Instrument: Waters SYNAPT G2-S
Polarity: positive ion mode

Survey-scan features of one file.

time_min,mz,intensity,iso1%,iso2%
8.18,254.102,4.6e3,19,-
8.18,306.111,4.4e3,19,-
8.18,473.176,3.1e3,-,-
8.18,226.070,2.4e3,11,-
8.20,245.113,5.4e3,14,-
8.20,126.055,2.0e3,-,-
8.22,177.039,2.4e3,-,-
8.23,384.113,5.3e3,17,-
8.23,252.072,2.8e3,-,-
8.25,365.173,2.2e4,15,6
8.30,467.248,2.4e4,22,4
8.30,350.180,2.7e3,23,-
8.32,261.144,2.1e4,12,-
8.34,473.175,2.3e4,20,4
8.34,351.157,5.8e3,15,6
8.34,191.066,3.0e3,10,-
8.34,226.070,2.5e3,-,-
8.36,319.149,3.1e3,17,-
8.38,298.052,6.3e3,11,9
8.40,245.112,8.6e3,11,-
8.40,248.112,5.3e3,12,-
8.43,527.156,4.6e3,21,5
8.45,332.155,7.6e3,17,5
8.45,543.129,3.7e3,22,11
8.47,325.112,4.7e3,16,5
8.47,163.060,2.3e3,14,-
8.48,203.150,1.4e4,9,-
8.48,473.174,7.5e3,22,-
8.50,191.066,3.6e3,-,-
8.50,271.103,2.6e3,15,-
8.50,145.060,2.0e3,-,-
8.63,332.155,3.4e3,-,-
8.65,309.165,2.5e3,18,-
8.70,707.995,5.6e3,23,31
8.70,593.000,5.1e3,-,-
8.70,478.007,2.6e3,-,-
8.72,822.988,3.5e3,30,33
8.72,248.021,2.7e3,-,-
8.74,333.139,3.3e3,13,-
8.97,333.139,3.8e4,11,2
8.97,279.685,2.3e3,44,-
8.99,412.122,9.7e3,-,-
8.99,353.111,5.3e3,14,-
8.99,426.138,2.9e3,23,-
8.99,319.160,2.6e3,16,-
9.00,203.150,1.6e4,9,-
9.02,225.123,4.9e4,10,1
9.02,130.086,1.9e4,-,-
9.02,239.138,2.1e3,-,-
9.04,250.093,3.2e3,13,-
9.04,399.143,2.9e3,25,7
9.09,428.175,3.6e3,19,5
9.09,247.139,2.9e3,13,-
9.09,410.164,2.4e3,18,-
9.14,219.133,3.1e3,12,-
9.24,180.088,5.7e3,10,-
9.26,526.125,3.0e3,19,-
9.26,837.295,2.6e3,-,-
9.27,289.048,3.1e3,12,6
9.27,243.043,2.9e3,11,-
9.27,186.022,2.1e3,-,-
9.31,309.165,4.5e3,16,-
9.33,291.154,2.8e3,18,-
9.38,526.124,2.9e3,-,-
9.39,469.104,1.2e4,19,-
9.46,262.139,5.9e3,14,-
9.49,297.144,1.1e5,12,2
9.49,254.102,5.2e3,14,-
9.53,469.104,1.0e4,17,-
9.53,242.160,3.2e3,22,-
9.54,226.107,4.8e3,-,-
9.58,215.016,3.5e3,-,-
9.61,150.040,4.3e3,15,16
9.61,525.511,2.9e3,-,-
9.61,101.008,2.5e3,-,-
9.63,275.024,6.6e4,18,13
9.63,428.998,4.9e4,41,32
9.63,642.994,1.3e4,67,65
9.63,171.013,1.1e4,17,15
9.63,835.020,9.4e3,72,68
9.63,213.024,9.2e3,-,-
9.63,296.993,8.7e3,-,-
9.63,169.034,6.4e3,-,-
9.63,185.029,5.6e3,23,17
9.63,429.499,5.5e3,-,-
9.63,535.995,3.6e3,100,-
9.63,431.998,3.4e3,-,-
9.63,298.992,3.3e3,-,-
9.63,297.994,3.0e3,-,-
9.63,645.993,2.8e3,42,-
9.63,357.014,2.8e3,34,38
9.63,214.025,2.5e3,-,-
9.63,195.013,2.4e3,-,-
9.63,644.493,2.4e3,48,-
9.63,176.019,2.1e3,22,-
9.63,643.494,2.1e3,-,-
9.63,510.988,2.0e3,-,-
9.65,124.024,1.3e4,17,-
9.65,526.974,6.8e3,44,35
9.65,256.029,6.5e3,-,-
9.65,194.029,5.3e3,-,-
9.65,166.034,4.9e3,-,-
9.65,141.039,3.6e3,-,-
9.65,410.988,3.1e3,36,38
9.65,740.970,3.0e3,56,56
9.66,430.498,3.6e3,-,-
9.66,322.000,3.3e3,55,-
9.66,632.008,2.4e3,106,-
9.68,621.024,3.6e4,43,36
9.68,371.008,9.3e3,24,17
9.68,526.010,4.0e3,56,-
9.68,525.010,3.7e3,-,-
9.68,633.008,3.7e3,61,-
9.68,658.972,2.8e3,42,22
9.68,436.987,2.7e3,65,-
9.68,418.013,2.7e3,62,-
9.71,407.029,1.0e5,21,16
9.71,389.018,3.7e4,22,17
9.71,423.006,1.2e4,12,6
9.71,813.050,1.2e4,50,41
9.71,444.978,7.6e3,27,20
9.71,637.001,6.9e3,31,23
9.71,345.029,4.1e3,25,18
9.71,239.039,3.6e3,25,17
9.71,829.027,3.2e3,38,25
9.71,532.999,3.0e3,73,-
9.73,301.039,9.7e3,23,15
9.73,404.996,3.3e3,25,-
9.73,615.032,3.0e3,23,-
9.73,719.000,2.5e3,49,38
9.73,195.049,2.0e3,23,20
9.74,230.981,3.1e3,-,-
9.74,426.002,3.1e3,49,-
9.79,175.118,3.3e3,13,-
9.81,215.017,4.9e3,-,-
9.83,291.129,2.6e3,-,-
9.88,127.024,2.1e3,-,-
9.90,642.993,8.0e3,-,-
9.90,643.994,5.9e3,-,-
9.90,298.991,2.4e3,-,-
9.90,536.995,2.0e3,67,-
9.90,535.995,2.0e3,92,-
9.91,296.993,7.0e3,-,-
9.91,644.993,4.9e3,36,-
9.91,215.020,2.9e3,-,-
9.91,431.998,2.6e3,-,-
9.91,297.994,2.4e3,-,-
9.95,357.014,2.5e3,38,-
9.98,312.978,6.9e3,-,-
10.03,189.159,3.3e4,9,1
10.03,130.086,1.2e4,9,-
10.03,523.160,4.0e3,-,-
10.10,373.243,2.1e3,18,-
10.13,309.165,9.4e4,12,2
10.13,291.154,1.9e4,14,2
10.13,225.123,1.9e4,14,-
10.13,128.070,4.0e3,-,-
10.13,331.134,2.6e3,27,18
10.15,273.144,2.0e4,16,-
10.15,147.113,2.1e3,-,-
10.15,361.108,2.0e3,31,22
10.17,505.174,5.6e3,17,4
10.17,325.112,5.4e3,13,-
10.17,689.207,3.3e3,23,-
10.17,255.133,2.5e3,16,-
10.18,684.253,7.7e3,24,6
10.18,319.160,2.8e3,20,-
10.18,487.163,2.6e3,19,-
10.18,705.181,2.0e3,26,10
10.30,246.181,9.1e3,17,2
10.31,188.175,4.2e3,13,-
10.37,151.625,2.3e4,18,-
10.40,243.170,4.5e3,17,-
10.42,302.243,2.8e3,17,-
10.47,357.248,9.6e3,17,-
10.55,175.144,6.1e3,11,-
11.01,254.102,3.1e3,-,-
11.07,305.303,2.5e3,-,-
11.10,332.330,3.8e4,-,-
11.26,304.299,1.0e4,-,-
11.27,297.144,1.1e5,-,-
11.27,333.334,8.8e3,-,-
11.27,226.107,4.0e3,14,-
11.27,206.151,2.0e3,31,-
11.61,627.198,2.0e3,24,-
11.64,298.147,1.4e4,-,-
13.81,188.175,2.2e3,-,-
13.82,297.144,6.4e4,13,2
13.86,226.107,2.7e3,12,-
14.04,832.239,2.3e3,82,77
18.07,240.987,4.0e3,-,-
18.10,124.024,2.6e3,-,-
18.17,256.964,2.4e4,-,-
18.26,140.002,3.8e3,-,-
18.30,414.952,4.0e3,-,-
18.68,338.967,4.0e3,-,-
